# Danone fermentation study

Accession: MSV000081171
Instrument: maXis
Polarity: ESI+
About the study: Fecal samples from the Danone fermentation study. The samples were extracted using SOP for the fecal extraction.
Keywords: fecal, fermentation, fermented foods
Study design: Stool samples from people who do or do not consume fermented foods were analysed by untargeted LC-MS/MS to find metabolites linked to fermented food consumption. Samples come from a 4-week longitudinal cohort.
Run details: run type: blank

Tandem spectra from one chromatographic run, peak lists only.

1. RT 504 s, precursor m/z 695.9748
**Main peaks, 20-100%** 87.044, 695.971, 692.462, 99.084, 337.106, 258.162, 304.697, 281.251, 304.927, 81.030, 472.853, 601.262, 693.460, 283.262

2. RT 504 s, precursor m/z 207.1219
**Main peaks, 20-100%** 207.123, 165.114, 148.084
**Other peaks, 0-20%** 166.095, 163.805, 83.061, 149.088, 124.086, 150.075, 190.096, 124.067, 84.047, 84.033, 179.033

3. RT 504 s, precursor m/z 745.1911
**Main peaks, 20-100%** 186.126, 175.133, 117.091, 743.526, 244.168, 737.497, 306.278, 233.175, 99.080, 273.181, 215.146, 351.228, 243.164, 349.250

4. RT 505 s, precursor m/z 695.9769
**Main peaks, 20-100%** 695.968, 87.045, 693.500
**Other peaks, 0-20%** 203.119, 229.140, 675.973, 145.084, 337.106, 261.169, 287.181, 200.126, 117.090, 693.994, 675.456

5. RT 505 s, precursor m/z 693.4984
**Main peaks, 20-100%** 87.044
**Other peaks, 0-20%** 81.029, 693.488, 690.516, 117.091, 417.246, 691.447, 690.467, 475.279, 203.125, 666.610, 226.117, 316.693, 156.086

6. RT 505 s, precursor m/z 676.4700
**Main peaks, 20-100%** 365.138, 337.104, 87.043, 366.135
**Other peaks, 0-20%** 338.107, 117.088, 175.129, 115.073, 189.127, 233.175, 631.413, 633.428, 367.140, 581.424

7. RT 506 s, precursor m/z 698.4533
**Main peaks, 20-100%** 698.452, 695.973, 87.044, 696.478
**Other peaks, 0-20%** 229.141, 695.003, 675.958, 695.740, 676.462, 200.124, 203.129, 340.778, 287.690, 417.243

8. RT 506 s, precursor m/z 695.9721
**Main peaks, 20-100%** 695.979, 87.045
**Other peaks, 0-20%** 675.471, 200.119, 693.512, 675.962, 81.032, 693.477, 229.143, 203.123, 258.167, 175.130, 692.487, 475.288

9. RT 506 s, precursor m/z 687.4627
**Main peaks, 20-100%** 87.044, 200.123
**Other peaks, 0-20%** 229.142, 117.092, 261.168, 258.163, 81.030, 685.558, 115.074, 175.130, 358.811, 365.135, 145.092, 203.101

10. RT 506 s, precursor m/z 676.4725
**Main peaks, 20-100%** 365.136, 337.106, 366.140, 87.043
**Other peaks, 0-20%** 117.092, 365.095, 203.132, 175.130, 674.970, 599.149, 176.142, 248.164, 537.490, 108.079

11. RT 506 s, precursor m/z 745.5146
**Main peaks, 20-100%** 745.514, 186.121, 175.135, 743.521, 99.079, 115.077, 742.525, 87.043, 157.121, 185.119, 267.175, 337.102, 244.161, 117.088

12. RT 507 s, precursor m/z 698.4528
**Main peaks, 20-100%** 698.453, 696.476, 695.973
**Other peaks, 0-20%** 87.044, 229.146, 200.123, 81.033, 287.188, 88.046, 145.084, 316.197, 203.132, 261.168, 117.094

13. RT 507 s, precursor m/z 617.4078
**Main peaks, 20-100%** 617.410
**Other peaks, 0-20%** 615.461, 157.121, 614.932, 87.043, 235.161, 215.163, 594.403, 101.095, 615.589, 594.920, 206.137, 313.206, 218.117

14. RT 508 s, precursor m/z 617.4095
**Main peaks, 20-100%** 617.408
**Other peaks, 0-20%** 615.426, 614.929, 177.118, 337.107, 264.175, 147.018, 156.842, 322.225, 258.162, 573.352, 182.973, 336.723, 417.051

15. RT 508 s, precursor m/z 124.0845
**Main peaks, 20-100%** 124.088
**Other peaks, 0-20%** 83.061

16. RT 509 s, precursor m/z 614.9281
**Main peaks, 20-100%** 614.928, 611.886, 157.124, 612.391, 611.387
**Other peaks, 0-20%** 338.111, 613.424, 188.118, 279.279, 594.392, 291.154, 556.363, 195.145, 204.129

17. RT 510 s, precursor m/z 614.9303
**Main peaks, 20-100%** 611.892, 611.393, 612.930, 613.419, 157.122, 215.169, 582.393, 81.030, 613.338, 611.846, 612.384, 337.117, 235.146, 429.279

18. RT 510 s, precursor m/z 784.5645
**Main peaks, 20-100%** 784.563, 117.089, 186.125, 782.609, 337.109, 371.240
**Other peaks, 0-20%** 619.499, 99.079, 206.106, 299.169, 654.333, 287.190, 461.209, 473.303

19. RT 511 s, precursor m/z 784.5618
**Main peaks, 20-100%** 784.560, 117.092, 233.174, 429.280, 781.603, 782.584, 175.130, 328.767, 777.007, 782.774
**Other peaks, 0-20%** 505.329, 337.104, 720.625, 698.965

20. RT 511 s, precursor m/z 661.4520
**Main peaks, 20-100%** 661.453, 658.977
**Other peaks, 0-20%** 81.030, 203.128, 214.162, 366.142, 254.029, 87.046, 99.079, 659.488, 235.163, 641.416, 545.366, 551.324

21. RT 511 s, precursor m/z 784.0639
**Main peaks, 20-100%** 784.061, 117.089, 175.130, 337.099, 781.582, 186.124, 699.449, 677.435, 782.082
**Other peaks, 0-20%** 244.178, 302.208, 365.138, 554.859, 487.339

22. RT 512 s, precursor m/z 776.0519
**Main peaks, 20-100%** 117.090, 175.134, 244.166, 186.126, 81.031, 215.143, 233.173, 273.186, 447.300, 302.213
**Other peaks, 0-20%** 157.103, 291.224, 371.241, 337.106

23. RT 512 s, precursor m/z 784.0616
**Main peaks, 20-100%** 784.066
**Other peaks, 0-20%** 117.088, 87.044, 273.186, 447.294, 775.568, 781.579, 186.122, 115.076, 184.073, 255.157, 233.176, 389.250, 175.136

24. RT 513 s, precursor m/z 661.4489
**Main peaks, 20-100%** 661.450
**Other peaks, 0-20%** 235.155, 658.973, 81.030, 157.124, 659.489, 264.179, 293.205, 99.079, 337.101, 81.071, 342.229, 90.981, 267.179

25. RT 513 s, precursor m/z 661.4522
**Main peaks, 20-100%** 661.451
**Other peaks, 0-20%** 658.969, 659.468, 117.092, 338.106, 650.458, 206.138, 235.161, 215.163, 157.126, 233.178, 322.209, 108.088, 216.165

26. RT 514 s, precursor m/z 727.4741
**Main peaks, 20-100%** 727.473, 724.994, 725.495
**Other peaks, 0-20%** 87.044, 200.121, 337.104, 117.090, 166.128, 291.216, 233.173, 99.080, 258.166, 101.094, 157.122

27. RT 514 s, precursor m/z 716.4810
**Main peaks, 20-100%** 87.043, 229.141
**Other peaks, 0-20%** 306.281, 261.171, 287.192, 200.121, 258.169, 712.967, 203.127, 175.133, 206.133, 81.031, 577.524, 337.095

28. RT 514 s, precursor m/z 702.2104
**Main peaks, 20-100%** 698.950, 698.450, 699.461, 371.103, 355.066, 223.067, 299.059, 372.096, 87.044, 365.142, 175.132, 699.978, 356.063, 337.102

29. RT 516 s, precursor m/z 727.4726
**Main peaks, 20-100%** 727.474, 724.995, 725.498
**Other peaks, 0-20%** 87.044, 117.090, 200.121, 175.133, 101.095, 203.130, 115.073, 229.143, 108.086, 704.973, 337.105

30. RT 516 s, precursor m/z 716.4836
**Main peaks, 20-100%** 87.044
**Other peaks, 0-20%** 203.129, 200.122, 175.133, 337.099, 233.172, 117.085, 351.254, 229.139, 261.162, 261.105, 287.189, 319.220, 99.078

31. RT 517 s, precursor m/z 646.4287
**Main peaks, 20-100%** 646.428, 337.105
**Other peaks, 0-20%** 643.950, 644.467, 177.123, 206.140, 99.079, 87.043, 644.400, 343.328, 365.165, 233.134, 445.324, 355.926

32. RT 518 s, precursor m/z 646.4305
**Main peaks, 20-100%** 646.427, 337.103
**Other peaks, 0-20%** 644.460, 643.951, 157.120, 623.927, 338.112, 99.080, 286.869, 215.162, 624.422, 117.087, 644.378, 429.277

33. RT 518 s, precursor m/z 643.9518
**Main peaks, 20-100%** 640.910, 643.954, 640.409, 641.421, 337.100, 235.163, 641.459, 255.168
**Other peaks, 0-20%** 157.119, 99.080, 117.089, 357.218, 602.049, 115.075

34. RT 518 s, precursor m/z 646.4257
**Main peaks, 20-100%** 646.430, 337.102, 643.950
**Other peaks, 0-20%** 644.450, 99.079, 206.138, 235.160, 101.094, 177.124, 638.006, 264.187, 87.042, 157.123, 293.203

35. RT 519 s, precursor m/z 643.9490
**Main peaks, 20-100%** 643.952, 157.122, 640.922, 641.416, 640.409, 642.404, 641.981, 337.107, 473.027, 235.151, 99.080, 108.089, 640.865, 264.869

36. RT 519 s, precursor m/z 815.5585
**Main peaks, 20-100%** 815.565, 117.090, 175.135
**Other peaks, 0-20%** 525.347, 813.076, 467.310, 813.580, 99.077, 337.103, 612.422, 670.961, 81.032, 364.248, 447.299

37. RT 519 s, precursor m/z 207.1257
**Main peaks, 20-100%** 207.124, 165.112
**Other peaks, 0-20%** 148.088, 166.098, 124.088, 125.071, 83.060, 164.114, 84.041, 191.145

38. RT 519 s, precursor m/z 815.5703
**Main peaks, 20-100%** 815.562
**Other peaks, 0-20%** 233.173, 813.585, 117.092, 525.346, 337.106, 505.346, 641.425, 813.074, 583.383, 380.246, 186.125, 554.366, 679.453

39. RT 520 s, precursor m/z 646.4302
**Main peaks, 20-100%** 646.428, 337.104
**Other peaks, 0-20%** 643.950, 644.453, 365.135, 371.250, 206.141, 346.124, 403.098, 452.256, 117.089, 216.173, 235.150, 623.423

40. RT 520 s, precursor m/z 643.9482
**Main peaks, 20-100%** 643.949, 640.408, 640.934, 641.430, 157.120, 235.165, 117.091, 81.031, 175.134, 337.106, 206.136, 184.887, 338.089, 623.429

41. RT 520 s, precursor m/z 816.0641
**Main peaks, 20-100%** 816.064, 813.584, 813.082
**Other peaks, 0-20%** 117.091, 814.086, 233.176, 467.308, 496.332, 157.121, 175.131, 267.178, 305.870, 554.370, 814.539

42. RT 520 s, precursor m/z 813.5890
**Main peaks, 20-100%** 117.092, 813.596, 99.080, 186.124, 737.497, 496.333, 554.375, 233.178, 115.077, 305.876, 795.543, 505.337, 337.100, 87.042

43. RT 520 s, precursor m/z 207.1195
**Main peaks, 20-100%** 165.113, 148.087, 166.098, 124.085
**Other peaks, 0-20%** 83.061, 149.079, 150.060, 163.907, 84.061, 84.046, 167.111, 125.067, 126.089

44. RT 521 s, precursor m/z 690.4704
**Main peaks, 20-100%** 690.471
**Other peaks, 0-20%** 99.081, 688.490, 117.089, 417.245, 687.141, 190.903, 81.031, 687.997, 108.089, 603.387, 213.051, 687.043, 118.094

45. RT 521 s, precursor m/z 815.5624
**Main peaks, 20-100%** 815.563, 813.082, 813.586
**Other peaks, 0-20%** 117.090, 175.132, 525.354, 337.108, 795.545, 737.495, 81.032, 505.329, 409.271, 583.393, 621.411

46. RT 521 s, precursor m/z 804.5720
**Main peaks, 20-100%** 117.091, 175.133, 186.125, 157.117, 244.164, 273.184, 118.090, 108.085, 291.215, 233.177, 262.196
**Other peaks, 0-20%** 166.128, 313.200, 389.254

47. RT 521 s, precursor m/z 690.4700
**Main peaks, 20-100%** 690.470, 688.002
**Other peaks, 0-20%** 688.499, 190.902, 215.169, 371.249, 619.403, 99.080, 157.116, 417.258, 679.980, 687.021, 87.043, 233.177

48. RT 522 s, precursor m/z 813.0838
**Main peaks, 20-100%** 813.087, 117.091, 302.210, 175.132, 737.498
**Other peaks, 0-20%** 267.178, 345.236, 811.117, 186.124, 727.485, 795.546, 233.174, 679.451, 505.339

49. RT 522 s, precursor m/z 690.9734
**Main peaks, 20-100%** 690.974
**Other peaks, 0-20%** 688.491, 688.995, 687.983, 190.902, 322.217, 643.439, 689.438, 87.045, 337.101, 81.031, 157.127, 175.133, 177.120

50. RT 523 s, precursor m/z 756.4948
**Main peaks, 20-100%** 756.495, 754.018
**Other peaks, 0-20%** 754.518, 87.044, 337.107, 733.994, 229.145, 753.949, 733.493, 200.122, 101.093, 365.138, 417.243, 81.032

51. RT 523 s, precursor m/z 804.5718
**Main peaks, 20-100%** 117.091, 175.131, 233.175, 186.126, 244.160, 291.216, 215.146, 273.188, 99.080, 115.077, 505.336
**Other peaks, 0-20%** 81.033, 118.096, 176.135

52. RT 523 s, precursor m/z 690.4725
**Main peaks, 20-100%** 690.473, 688.003
**Other peaks, 0-20%** 688.510, 157.124, 470.311, 99.078, 233.169, 586.384, 264.178, 87.044, 688.565, 337.107, 353.229, 235.171

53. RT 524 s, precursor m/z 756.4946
**Main peaks, 20-100%** 756.496, 754.518, 754.018
**Other peaks, 0-20%** 87.044, 733.493, 200.120, 337.101, 81.030, 203.128, 754.855, 365.133, 733.998, 233.176, 229.143

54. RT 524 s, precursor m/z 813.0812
**Main peaks, 20-100%** 813.082
**Other peaks, 0-20%** 389.254, 157.119, 175.129, 811.116, 117.094, 233.184, 215.149, 337.107, 612.919, 603.415, 438.295, 273.185, 796.556

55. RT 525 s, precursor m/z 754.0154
**Main peaks, 20-100%** 754.018, 87.043
**Other peaks, 0-20%** 751.537, 203.126, 733.485, 752.041, 337.106, 229.140, 81.033, 287.185, 733.975, 175.131, 261.165, 89.049

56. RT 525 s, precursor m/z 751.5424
**Main peaks, 20-100%** 87.043, 733.486, 751.542, 81.030, 258.163, 337.108, 261.171
**Other peaks, 0-20%** 734.495, 185.123, 733.978, 287.200, 341.194, 515.315, 733.232

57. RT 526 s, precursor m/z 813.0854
**Main peaks, 20-100%** 813.086, 117.091, 215.143, 175.132
**Other peaks, 0-20%** 233.176, 505.334, 447.287, 87.043, 115.074, 273.190, 291.214, 389.251, 157.122, 487.320

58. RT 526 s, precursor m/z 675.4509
**Main peaks, 20-100%** 365.134, 675.448, 337.104
**Other peaks, 0-20%** 672.972, 366.144, 673.476, 87.043, 338.100, 672.456, 157.121, 99.079, 365.092, 215.168, 81.029

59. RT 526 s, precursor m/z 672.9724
**Main peaks, 20-100%** 672.967, 669.942, 669.436, 99.080, 670.452, 87.045, 115.076, 157.126
**Other peaks, 0-20%** 670.926, 293.196, 337.120, 186.119, 670.387, 338.114

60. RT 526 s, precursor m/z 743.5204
**Main peaks, 20-100%** 306.279, 87.043, 307.282, 203.128, 81.030, 306.249, 505.340, 308.289, 145.085, 409.770, 287.185, 233.171, 175.127
**Other peaks, 0-20%** 305.875

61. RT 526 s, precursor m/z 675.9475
**Main peaks, 20-100%** 365.136, 675.950, 337.104, 673.470
**Other peaks, 0-20%** 366.138, 157.121, 672.961, 338.107, 365.083, 99.080, 177.120, 673.973, 652.453, 264.183

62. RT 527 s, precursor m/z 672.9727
**Main peaks, 20-100%** 669.939, 672.963, 669.425, 235.161, 671.453, 99.080, 206.144, 543.365, 670.427, 233.176, 670.977, 295.184, 157.121, 176.142

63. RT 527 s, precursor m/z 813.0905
**Main peaks, 20-100%** 117.091, 409.265, 496.327, 233.174, 175.130, 101.097, 87.046, 273.185, 447.302, 554.376, 389.252, 487.330, 505.335, 337.106

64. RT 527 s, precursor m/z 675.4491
**Main peaks, 20-100%** 675.451, 365.136, 337.106, 672.967
**Other peaks, 0-20%** 673.474, 157.124, 206.141, 117.089, 87.045, 233.174, 537.490, 203.127, 366.142, 612.396

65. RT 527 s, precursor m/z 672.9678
**Main peaks, 20-100%** 672.970, 669.932, 669.430, 670.426, 670.483, 653.462, 669.638, 235.154
**Other peaks, 0-20%** 159.133, 264.181, 337.110, 215.166, 184.884, 623.434

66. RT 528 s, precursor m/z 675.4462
**Main peaks, 20-100%** 675.452, 365.136, 337.103, 672.975, 673.470
**Other peaks, 0-20%** 99.080, 175.138, 338.109, 206.141, 366.144, 215.162, 537.479, 157.122, 255.157

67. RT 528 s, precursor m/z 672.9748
**Main peaks, 20-100%** 672.965, 670.447, 669.949, 157.119, 669.436, 670.948, 117.088, 235.159, 337.106
**Other peaks, 0-20%** 652.470, 111.114, 233.171, 668.916, 306.191

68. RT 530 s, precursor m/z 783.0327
**Main peaks, 20-100%** 783.035, 87.044, 780.567, 763.006, 365.132
**Other peaks, 0-20%** 337.082, 233.170, 462.205, 779.487, 612.442, 779.427, 215.163, 175.144, 616.837

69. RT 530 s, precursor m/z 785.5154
**Main peaks, 20-100%** 785.514, 87.044, 783.533, 783.032
**Other peaks, 0-20%** 203.124, 200.121, 365.143, 763.014, 337.105, 233.171, 386.752, 762.532, 338.109, 287.190

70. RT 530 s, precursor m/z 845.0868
**Main peaks, 20-100%** 845.090, 842.604, 365.136, 842.100
**Other peaks, 0-20%** 337.106, 841.581, 366.139, 843.548, 841.242, 841.918, 843.112, 175.137, 302.207, 338.102

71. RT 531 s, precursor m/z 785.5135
**Main peaks, 20-100%** 785.518, 783.040, 783.544
**Other peaks, 0-20%** 87.043, 763.013, 81.029, 203.124, 762.524, 200.121, 258.164, 229.143, 337.112, 783.411, 287.193

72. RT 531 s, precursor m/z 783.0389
**Main peaks, 20-100%** 783.034, 87.044, 781.056
**Other peaks, 0-20%** 779.497, 763.016, 762.514, 780.560, 763.518, 203.132, 337.111, 287.177, 115.075, 157.122, 707.457

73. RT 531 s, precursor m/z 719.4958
**Main peaks, 20-100%** 719.489
**Other peaks, 0-20%** 117.092, 175.130, 101.096, 233.175, 337.106, 157.120, 282.283, 322.225, 717.525, 87.042, 99.080, 342.793, 716.987

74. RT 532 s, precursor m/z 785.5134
**Main peaks, 20-100%** 785.515, 783.040, 783.538
**Other peaks, 0-20%** 87.043, 762.512, 763.011, 203.124, 782.869, 200.121, 782.557, 763.508, 475.295, 429.296, 229.146

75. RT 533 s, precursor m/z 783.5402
**Main peaks, 20-100%** 783.540, 87.043, 763.021, 781.049, 762.524
**Other peaks, 0-20%** 203.130, 81.030, 337.110, 229.141, 780.576, 780.514, 781.560, 763.530, 200.120

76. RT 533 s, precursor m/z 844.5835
**Main peaks, 20-100%** 844.584, 842.100, 842.606
**Other peaks, 0-20%** 117.090, 337.106, 841.592, 365.135, 840.904, 175.131, 841.229, 186.127, 131.032, 840.631, 842.272

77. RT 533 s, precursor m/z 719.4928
**Main peaks, 20-100%** 719.491, 717.515
**Other peaks, 0-20%** 264.180, 117.090, 306.280, 717.025, 99.079, 384.739, 175.138, 87.040, 291.218, 603.400, 101.093, 215.145

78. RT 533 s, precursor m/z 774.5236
**Main peaks, 20-100%** 87.044, 203.128, 200.121
**Other peaks, 0-20%** 81.030, 117.089, 770.535, 287.185, 145.092, 261.171, 99.083, 233.177, 204.129, 88.048, 771.504

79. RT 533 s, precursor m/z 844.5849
**Main peaks, 20-100%** 844.584, 842.604
**Other peaks, 0-20%** 842.107, 841.912, 841.582, 841.237, 175.133, 233.177, 244.173, 840.887, 840.910, 117.090, 365.131, 841.089

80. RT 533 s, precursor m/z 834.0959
**Main peaks, 20-100%** 117.091, 175.133, 233.176
**Other peaks, 0-20%** 331.233, 115.076, 244.157, 87.043, 101.096, 291.216, 270.706, 831.904, 331.730, 429.279, 487.321

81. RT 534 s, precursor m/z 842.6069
**Main peaks, 20-100%** 842.609, 175.133, 841.092
**Other peaks, 0-20%** 337.099, 840.915, 117.091, 233.178, 839.921, 302.210, 563.392, 365.142, 371.252, 418.292, 840.252

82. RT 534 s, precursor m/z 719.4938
**Main peaks, 20-100%** 719.493
**Other peaks, 0-20%** 717.012, 717.523, 87.043, 99.081, 610.109, 264.190, 717.646, 244.178, 293.200, 233.174, 717.948, 679.458, 186.122

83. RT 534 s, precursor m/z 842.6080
**Main peaks, 20-100%** 842.608, 175.131, 117.090, 505.338, 840.891, 337.108, 365.133, 99.084, 233.173, 244.169, 834.079, 87.043, 822.580, 186.124

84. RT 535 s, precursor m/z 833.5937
**Main peaks, 20-100%** 117.090, 175.132, 115.075, 244.168
**Other peaks, 0-20%** 337.102, 291.218, 273.193, 186.125, 215.144, 176.137, 302.203, 233.176, 99.079, 87.042

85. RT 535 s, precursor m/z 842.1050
**Main peaks, 20-100%** 842.106, 117.089, 175.135, 337.106, 215.147
**Other peaks, 0-20%** 840.260, 313.197, 839.577, 244.165, 840.140, 840.599, 429.272, 838.607, 612.411

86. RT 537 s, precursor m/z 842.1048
**Main peaks, 20-100%** 842.105, 175.130, 117.090, 839.247
**Other peaks, 0-20%** 233.180, 337.106, 839.591, 840.115, 81.030, 273.192, 338.108, 244.167, 839.922, 389.245

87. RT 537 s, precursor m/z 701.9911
**Main peaks, 20-100%** 701.991, 699.467, 365.137, 698.455, 698.949, 700.010, 157.121, 99.078, 175.133, 681.971, 81.033, 117.092, 206.143, 682.465

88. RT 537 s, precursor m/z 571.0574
**Main peaks, 20-100%** 311.317, 571.056, 567.576, 568.573, 312.316, 283.281, 282.304, 310.312, 300.310, 284.286, 282.277, 309.321, 463.011
**Other peaks, 0-20%** 81.031

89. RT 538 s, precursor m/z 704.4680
**Main peaks, 20-100%** 704.470, 365.136, 701.986, 702.494
**Other peaks, 0-20%** 157.121, 366.142, 233.176, 264.179, 184.073, 701.474, 200.127, 87.044, 337.098, 701.018

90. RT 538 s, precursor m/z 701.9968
**Main peaks, 20-100%** 701.999, 699.474, 365.137, 698.459, 698.958, 157.124, 699.978, 184.070, 117.091, 681.462, 204.161, 372.242, 681.983, 699.414

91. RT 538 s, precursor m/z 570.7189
**Main peaks, 20-100%** 567.574, 570.720, 283.279, 312.316, 310.312, 284.286, 311.315, 282.283, 568.573
**Other peaks, 0-20%** 81.031, 261.111, 184.171, 240.882, 300.208
